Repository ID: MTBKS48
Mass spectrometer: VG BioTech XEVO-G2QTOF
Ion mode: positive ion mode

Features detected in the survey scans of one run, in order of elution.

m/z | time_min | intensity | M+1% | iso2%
130.965 | 0.07 | 5.5e2 | - | -
143.959 | 0.08 | 4.0e2 | - | -
130.966 | 0.12 | 5.0e2 | - | -
184.986 | 0.12 | 4.0e2 | - | -
163.943 | 0.12 | 4.9e2 | - | -
163.940 | 0.14 | 5.2e2 | - | -
143.959 | 0.15 | 3.3e2 | 15 | -
163.939 | 0.16 | 3.9e2 | - | -
182.985 | 0.16 | 6.0e2 | - | -
118.943 | 0.17 | 3.6e2 | - | -
159.969 | 0.17 | 3.3e2 | - | -
182.985 | 0.20 | 5.5e2 | - | -
130.967 | 0.20 | 6.4e2 | - | -
163.942 | 0.21 | 6.0e2 | - | -
182.986 | 0.23 | 7.3e2 | - | -
143.959 | 0.23 | 5.0e2 | - | -
184.985 | 0.24 | 3.3e2 | - | -
118.940 | 0.25 | 3.3e2 | - | -
143.960 | 0.27 | 4.3e2 | - | -
113.963 | 0.27 | 5.5e2 | - | -
186.958 | 0.28 | 9.2e2 | - | -
184.985 | 0.28 | 3.7e2 | - | -
186.955 | 0.29 | 8.5e2 | - | -
186.957 | 0.32 | 8.1e2 | - | -
159.968 | 0.32 | 4.0e2 | - | -
143.962 | 0.34 | 3.5e2 | - | -
163.938 | 0.35 | 3.9e2 | - | -
184.986 | 0.39 | 3.8e2 | - | -
117.934 | 0.39 | 3.2e2 | - | -
186.957 | 0.40 | 8.2e2 | - | -
143.961 | 0.40 | 3.5e2 | - | -
130.969 | 0.41 | 3.4e2 | - | -
182.984 | 0.42 | 4.4e2 | - | -
143.959 | 0.42 | 4.0e2 | - | -
163.940 | 0.43 | 6.2e2 | - | -
169.978 | 0.45 | 3.6e2 | - | -
128.950 | 0.47 | 6.0e2 | - | -
184.985 | 0.47 | 3.5e2 | - | -
143.959 | 0.48 | 3.8e2 | - | -
186.955 | 0.49 | 9.1e2 | - | -
184.986 | 0.50 | 4.4e2 | - | -
113.964 | 0.50 | 5.4e2 | - | -
163.943 | 0.53 | 6.2e2 | 21 | -
143.957 | 0.56 | 3.7e2 | - | -
113.962 | 0.58 | 3.3e2 | - | -
163.942 | 0.58 | 5.9e2 | - | -
163.938 | 0.59 | 4.8e2 | - | -
159.968 | 0.59 | 3.2e2 | - | -
182.984 | 0.60 | 4.3e2 | - | -
145.931 | 0.61 | 5.7e2 | - | -
182.986 | 0.61 | 5.3e2 | - | -
143.960 | 0.61 | 4.8e2 | - | -
113.965 | 0.62 | 4.9e2 | - | -
163.940 | 0.62 | 5.0e2 | - | -
130.967 | 0.63 | 4.5e2 | - | -
113.965 | 0.65 | 6.6e2 | - | -
182.986 | 0.66 | 4.9e2 | - | -
163.942 | 0.67 | 5.3e2 | - | -
186.956 | 0.68 | 6.2e2 | 10 | -
163.939 | 0.68 | 5.6e2 | - | -
113.961 | 0.68 | 4.0e2 | - | -
146.167 | 0.68 | 7.6e2 | - | -
186.958 | 0.69 | 4.8e2 | - | -
135.943 | 0.69 | 3.8e2 | - | -
218.981 | 0.71 | 4.4e2 | - | -
157.018 | 0.71 | 4.1e2 | - | -
68.983 | 0.71 | 3.4e2 | - | -
158.014 | 0.71 | 4.6e2 | - | -
148.976 | 0.71 | 3.9e2 | - | -
214.916 | 0.71 | 5.5e2 | - | -
183.965 | 0.71 | 9.1e2 | - | -
225.989 | 0.71 | 7.1e2 | - | -
116.989 | 0.71 | 3.7e2 | - | -
263.932 | 0.71 | 5.3e2 | - | -
88.991 | 0.71 | 4.8e2 | - | -
384.933 | 0.71 | 3.7e2 | - | -
410.928 | 0.71 | 3.5e2 | - | -
222.911 | 0.71 | 3.4e2 | - | -
218.985 | 0.72 | 7.4e2 | - | -
115.990 | 0.72 | 5.1e2 | - | -
244.914 | 0.72 | 5.0e2 | - | -
199.940 | 0.72 | 3.5e2 | - | -
239.969 | 0.72 | 4.6e2 | - | -
398.912 | 0.72 | 4.2e2 | - | -
270.946 | 0.72 | 3.8e2 | - | -
286.956 | 0.72 | 3.5e2 | - | -
151.950 | 0.72 | 5.9e2 | - | -
218.949 | 0.72 | 4.0e2 | - | -
410.921 | 0.72 | 3.7e2 | - | -
222.906 | 0.72 | 4.5e2 | - | -
640.880 | 0.72 | 3.5e2 | - | -
84.960 | 0.73 | 4.9e2 | - | -
312.919 | 0.73 | 4.6e2 | - | -
158.011 | 0.73 | 4.0e2 | - | -
383.929 | 0.73 | 3.7e2 | - | -
312.923 | 0.73 | 5.2e2 | - | -
240.917 | 0.73 | 9.3e2 | 18 | 94
225.989 | 0.73 | 7.7e2 | - | -
268.950 | 0.73 | 6.7e2 | - | -
214.918 | 0.73 | 7.0e2 | - | -
232.926 | 0.73 | 3.7e2 | - | -
153.031 | 0.74 | 6.4e2 | - | -
116.985 | 0.74 | 4.5e2 | - | -
413.874 | 0.74 | 3.6e2 | - | -
132.134 | 0.74 | 5.3e2 | - | -
239.965 | 0.74 | 4.9e2 | - | -
225.985 | 0.74 | 4.2e2 | - | -
312.923 | 0.74 | 3.5e2 | - | -
149.953 | 0.75 | 7.8e2 | - | -
132.130 | 0.76 | 4.8e2 | - | -
116.071 | 0.76 | 7.5e2 | - | -
114.991 | 0.76 | 6.8e2 | - | -
147.113 | 0.76 | 3.6e2 | - | -
239.032 | 0.77 | 4.9e2 | - | -
321.861 | 0.77 | 3.3e2 | - | -
238.905 | 0.77 | 3.8e2 | - | -
323.168 | 0.77 | 3.3e2 | - | -
338.842 | 0.77 | 3.4e2 | - | -
404.828 | 0.78 | 8.3e2 | - | -
291.845 | 0.78 | 3.9e2 | - | -
546.735 | 0.78 | 3.3e2 | - | -
406.828 | 0.78 | 5.0e2 | - | -
390.948 | 0.78 | 4.9e2 | - | -
376.930 | 0.78 | 4.4e2 | - | -
488.790 | 0.78 | 8.2e2 | 48 | 65
656.719 | 0.78 | 5.0e2 | - | -
572.750 | 0.78 | 4.4e2 | - | -
239.027 | 0.78 | 3.5e2 | - | -
292.972 | 0.78 | 4.4e2 | - | -
543.729 | 0.78 | 4.0e2 | - | -
231.983 | 0.79 | 4.8e2 | - | -
878.555 | 0.79 | 4.9e2 | - | -
306.988 | 0.79 | 4.0e2 | - | -
376.934 | 0.79 | 5.2e2 | - | -
880.582 | 0.79 | 7.3e2 | - | -
237.029 | 0.79 | 3.8e2 | - | -
1132.460 | 0.79 | 6.4e2 | - | -
376.925 | 0.79 | 4.1e2 | - | -
1216.421 | 0.80 | 6.4e2 | - | -
442.797 | 0.80 | 7.7e2 | - | -
962.533 | 0.80 | 7.0e2 | - | -
210.883 | 0.80 | 5.3e2 | - | -
175.123 | 0.80 | 3.5e2 | - | -
1048.502 | 0.80 | 8.8e2 | 22 | 31
964.541 | 0.80 | 8.6e2 | - | -
1132.445 | 0.80 | 8.5e2 | - | -
1130.475 | 0.80 | 4.6e2 | - | -
293.847 | 0.80 | 4.0e2 | - | -
1384.353 | 0.80 | 3.7e2 | - | -
880.567 | 0.80 | 9.0e2 | - | -
1216.397 | 0.80 | 5.2e2 | 49 | -
1132.489 | 0.80 | 3.6e2 | - | -
320.870 | 0.80 | 6.9e2 | - | -
1300.384 | 0.80 | 5.3e2 | - | -
132.132 | 0.80 | 4.9e2 | - | -
963.529 | 0.80 | 3.9e2 | - | -
630.682 | 0.80 | 3.8e2 | - | -
1005.515 | 0.80 | 3.3e2 | - | -
1046.504 | 0.80 | 7.8e2 | 40 | 104
882.570 | 0.80 | 4.1e2 | - | -
1468.310 | 0.80 | 3.9e2 | - | -
1089.482 | 0.80 | 3.6e2 | 79 | 43
714.642 | 0.80 | 3.5e2 | - | -
964.531 | 0.81 | 9.3e2 | 26 | -
526.754 | 0.81 | 7.2e2 | - | -
798.611 | 0.81 | 5.0e2 | - | -
1384.338 | 0.81 | 4.9e2 | 42 | 58
1133.453 | 0.81 | 3.3e2 | - | -
418.962 | 0.81 | 9.3e2 | - | -
628.691 | 0.81 | 9.2e2 | - | -
962.548 | 0.81 | 7.1e2 | 21 | -
962.515 | 0.81 | 7.0e2 | - | -
1216.434 | 0.81 | 5.9e2 | 36 | -
1300.359 | 0.81 | 5.3e2 | - | -
1302.400 | 0.81 | 3.7e2 | - | -
1214.413 | 0.81 | 6.0e2 | - | -
796.601 | 0.81 | 7.0e2 | - | -
1046.493 | 0.81 | 6.0e2 | - | -
376.807 | 0.81 | 8.3e2 | - | -
231.986 | 0.81 | 7.8e2 | - | -
190.912 | 0.81 | 4.3e2 | - | -
253.025 | 0.82 | 9.0e2 | - | -
586.875 | 0.82 | 5.0e2 | - | -
315.951 | 0.82 | 3.2e2 | - | -
420.946 | 0.82 | 3.6e2 | - | -
543.737 | 0.82 | 8.9e2 | - | -
459.770 | 0.82 | 7.8e2 | - | -
319.876 | 0.82 | 6.4e2 | - | -
769.694 | 0.82 | 4.3e2 | - | -
605.764 | 0.82 | 3.8e2 | - | -
853.667 | 0.82 | 3.4e2 | - | -
231.989 | 0.82 | 7.8e2 | - | -
685.730 | 0.82 | 5.1e2 | - | -
333.901 | 0.82 | 3.4e2 | - | -
576.845 | 0.83 | 7.2e2 | - | -
235.912 | 0.83 | 6.6e2 | - | -
435.840 | 0.83 | 6.1e2 | - | -
670.835 | 0.83 | 4.4e2 | - | -
855.657 | 0.83 | 3.6e2 | - | -
628.779 | 0.83 | 8.2e2 | - | -
176.121 | 0.83 | 6.4e2 | - | -
294.942 | 0.83 | 4.2e2 | - | -
603.855 | 0.83 | 3.4e2 | - | -
267.922 | 0.83 | 9.0e2 | - | -
460.857 | 0.83 | 8.1e2 | - | -
319.872 | 0.83 | 7.5e2 | - | -
578.843 | 0.83 | 4.6e2 | - | -
487.794 | 0.83 | 4.5e2 | - | -
462.854 | 0.83 | 3.3e2 | - | -
331.873 | 0.83 | 7.5e2 | - | -
492.877 | 0.83 | 4.7e2 | - | -
353.963 | 0.83 | 4.2e2 | - | -
687.821 | 0.83 | 3.8e2 | - | -
519.898 | 0.83 | 3.7e2 | - | -
455.973 | 0.83 | 3.6e2 | - | -
519.890 | 0.83 | 5.1e2 | - | -
558.833 | 0.83 | 4.2e2 | - | -
630.784 | 0.83 | 4.1e2 | - | -
494.953 | 0.83 | 3.4e2 | - | -
435.933 | 0.84 | 6.5e2 | - | -
642.793 | 0.84 | 5.9e2 | - | -
617.880 | 0.84 | 3.5e2 | - | -
449.952 | 0.84 | 8.8e2 | - | -
343.950 | 0.84 | 6.3e2 | - | -
392.913 | 0.84 | 5.1e2 | - | -
494.967 | 0.84 | 4.8e2 | - | -
380.978 | 0.84 | 3.3e2 | - | -
394.027 | 0.84 | 6.3e2 | - | -
200.912 | 0.84 | 5.9e2 | - | -
249.909 | 0.84 | 5.4e2 | - | -
407.013 | 0.84 | 9.4e2 | - | -
196.049 | 0.84 | 6.1e2 | - | -
467.957 | 0.84 | 5.7e2 | - | -
421.042 | 0.84 | 3.5e2 | - | -
417.914 | 0.84 | 6.2e2 | - | -
195.974 | 0.84 | 5.5e2 | - | -
431.932 | 0.84 | 5.5e2 | - | -
304.147 | 0.84 | 4.0e2 | - | -
418.021 | 0.84 | 3.9e2 | - | -
255.895 | 0.84 | 3.5e2 | - | -
407.000 | 0.84 | 3.4e2 | - | -
110.072 | 0.84 | 3.8e2 | - | -
383.849 | 0.85 | 4.4e2 | - | -
116.070 | 0.85 | 9.4e2 | - | -
214.850 | 0.85 | 4.8e2 | - | -
224.035 | 0.85 | 3.4e2 | - | -
209.956 | 0.85 | 9.2e2 | - | -
395.919 | 0.85 | 4.5e2 | - | -
333.916 | 0.85 | 3.7e2 | - | -
383.842 | 0.85 | 3.4e2 | - | -
243.186 | 0.85 | 3.3e2 | - | -
156.077 | 0.85 | 6.2e2 | - | -
224.030 | 0.85 | 4.5e2 | - | -
266.161 | 0.85 | 4.2e2 | - | -
373.027 | 0.86 | 8.0e2 | - | -
357.960 | 0.86 | 6.5e2 | - | -
249.035 | 0.86 | 4.4e2 | - | -
345.887 | 0.86 | 3.4e2 | - | -
168.006 | 0.86 | 3.3e2 | - | -
116.034 | 0.86 | 5.7e2 | - | -
357.968 | 0.86 | 4.9e2 | - | -
176.895 | 0.86 | 4.3e2 | - | -
88.041 | 0.86 | 3.5e2 | - | -
132.064 | 0.86 | 3.4e2 | - | -
106.050 | 0.86 | 8.4e2 | - | -
189.135 | 0.86 | 4.6e2 | - | -
224.990 | 0.86 | 4.0e2 | - | -
101.072 | 0.86 | 3.4e2 | - | -
310.830 | 0.86 | 7.7e2 | - | -
203.051 | 0.86 | 3.7e2 | - | -
297.072 | 0.86 | 3.5e2 | - | -
279.048 | 0.87 | 7.6e2 | - | -
446.761 | 0.87 | 5.2e2 | - | -
112.896 | 0.87 | 4.3e2 | - | -
383.081 | 0.87 | 3.4e2 | - | -
397.870 | 0.87 | 3.3e2 | - | -
298.992 | 0.87 | 8.2e2 | - | -
373.036 | 0.87 | 6.0e2 | - | -
410.985 | 0.87 | 5.0e2 | - | -
167.020 | 0.87 | 6.9e2 | - | -
382.081 | 0.87 | 7.4e2 | - | -
167.024 | 0.87 | 5.9e2 | - | -
357.955 | 0.87 | 3.2e2 | - | -
336.952 | 0.88 | 8.8e2 | - | -
176.892 | 0.88 | 3.5e2 | - | -
335.075 | 0.88 | 7.0e2 | - | -
203.055 | 0.88 | 4.7e2 | - | -
322.966 | 0.88 | 3.9e2 | - | -
395.056 | 0.88 | 5.8e2 | - | -
214.060 | 0.88 | 5.5e2 | - | -
104.071 | 0.88 | 8.8e2 | - | -
186.016 | 0.88 | 8.4e2 | - | -
163.065 | 0.88 | 3.5e2 | - | -
291.129 | 0.88 | 9.0e2 | - | -
249.036 | 0.88 | 5.8e2 | - | -
291.132 | 0.89 | 7.6e2 | - | -
252.974 | 0.89 | 3.8e2 | - | -
304.153 | 0.89 | 4.4e2 | - | -
286.136 | 0.89 | 3.8e2 | - | -
85.029 | 0.89 | 8.6e2 | - | -
176.104 | 0.89 | 7.1e2 | - | -
123.076 | 0.89 | 4.1e2 | - | -
115.086 | 0.89 | 4.1e2 | - | -
225.015 | 0.89 | 4.1e2 | - | -
286.144 | 0.90 | 4.4e2 | - | -
144.048 | 0.90 | 8.6e2 | - | -
102.056 | 0.90 | 5.6e2 | - | -
98.984 | 0.90 | 8.7e2 | - | -
97.029 | 0.90 | 6.9e2 | - | -
322.976 | 0.90 | 6.6e2 | - | -
285.014 | 0.90 | 9.0e2 | - | -
186.017 | 0.90 | 3.7e2 | - | -
373.029 | 0.91 | 4.7e2 | - | -
115.089 | 0.91 | 3.8e2 | - | -
109.028 | 0.91 | 6.9e2 | - | -
243.027 | 0.91 | 3.4e2 | - | -
557.112 | 0.91 | 3.6e2 | - | -
291.129 | 0.91 | 7.9e2 | - | -
69.034 | 0.91 | 3.2e2 | - | -
325.113 | 0.92 | 4.4e2 | 26 | -
271.974 | 0.92 | 4.1e2 | - | -
123.079 | 0.92 | 4.0e2 | - | -
304.158 | 0.92 | 3.6e2 | - | -
261.047 | 0.92 | 3.5e2 | - | -
383.082 | 0.92 | 3.4e2 | - | -
271.982 | 0.92 | 4.9e2 | - | -
205.082 | 0.92 | 6.3e2 | - | -
281.105 | 0.92 | 3.8e2 | - | -
175.108 | 0.92 | 3.4e2 | - | -
456.119 | 0.93 | 5.0e2 | - | -
139.057 | 0.93 | 3.6e2 | - | -
820.181 | 0.93 | 3.5e2 | - | -
199.062 | 0.93 | 6.6e2 | - | -
315.121 | 0.94 | 7.8e2 | - | -
163.064 | 0.94 | 4.9e2 | - | -
640.103 | 0.94 | 4.7e2 | - | -
933.116 | 0.94 | 3.2e2 | - | -
456.112 | 0.94 | 5.4e2 | - | -
379.128 | 0.94 | 3.9e2 | - | -
1209.323 | 0.94 | 3.7e2 | - | -
928.304 | 0.94 | 3.4e2 | - | -
781.230 | 0.94 | 6.9e2 | - | -
650.169 | 0.94 | 5.9e2 | 44 | -
821.177 | 0.94 | 5.8e2 | - | -
1209.291 | 0.94 | 5.6e2 | 41 | -
143.082 | 0.94 | 4.6e2 | - | -
136.079 | 0.94 | 8.8e2 | - | -
386.160 | 0.94 | 6.6e2 | - | -
733.235 | 0.94 | 5.2e2 | - | -
457.123 | 0.94 | 4.2e2 | - | -
159.078 | 0.94 | 4.1e2 | - | -
640.094 | 0.94 | 3.6e2 | - | -
357.131 | 0.94 | 3.6e2 | - | -
203.150 | 0.95 | 5.1e2 | - | -
576.136 | 0.95 | 7.0e2 | 20 | -
370.167 | 0.95 | 3.8e2 | - | -
738.178 | 0.95 | 3.6e2 | - | -
255.108 | 0.95 | 8.4e2 | - | -
258.107 | 0.95 | 5.3e2 | - | -
329.102 | 0.95 | 4.5e2 | - | -
199.066 | 0.95 | 8.8e2 | - | -
344.121 | 0.95 | 5.0e2 | - | -
174.042 | 0.95 | 3.2e2 | - | -
246.066 | 0.95 | 3.9e2 | - | -
348.074 | 0.95 | 3.8e2 | - | -
294.040 | 0.95 | 3.3e2 | - | -
328.122 | 0.96 | 5.9e2 | - | -
204.086 | 0.96 | 5.7e2 | - | -
133.062 | 0.96 | 4.6e2 | - | -
174.075 | 0.96 | 3.9e2 | - | -
118.074 | 0.96 | 3.9e2 | - | -
144.066 | 0.96 | 4.6e2 | - | -
228.048 | 0.96 | 3.8e2 | - | -
161.093 | 0.96 | 3.5e2 | - | -
520.171 | 0.96 | 3.5e2 | - | -
118.077 | 0.96 | 3.2e2 | - | -
256.082 | 0.96 | 8.8e2 | 12 | -
532.221 | 0.96 | 6.2e2 | - | -
539.136 | 0.96 | 5.9e2 | - | -
194.085 | 0.96 | 4.0e2 | - | -
576.130 | 0.96 | 3.8e2 | - | -
370.162 | 0.96 | 3.2e2 | - | -
112.049 | 0.96 | 5.3e2 | - | -
664.132 | 0.96 | 4.1e2 | - | -
417.159 | 0.96 | 3.6e2 | - | -
476.165 | 0.96 | 3.6e2 | - | -
668.186 | 0.96 | 3.3e2 | - | -
176.110 | 0.96 | 3.2e2 | - | -
448.171 | 0.96 | 3.2e2 | - | -
175.026 | 0.97 | 8.8e2 | - | -
620.232 | 0.97 | 7.2e2 | - | -
168.065 | 0.97 | 4.3e2 | - | -
458.187 | 0.97 | 7.3e2 | - | -
554.154 | 0.97 | 5.8e2 | 52 | -
276.120 | 0.97 | 3.8e2 | - | -
69.033 | 0.97 | 3.6e2 | - | -
136.057 | 0.97 | 3.2e2 | - | -
569.147 | 0.97 | 5.5e2 | 27 | -
174.039 | 0.97 | 5.3e2 | - | -
585.102 | 0.97 | 4.6e2 | - | -
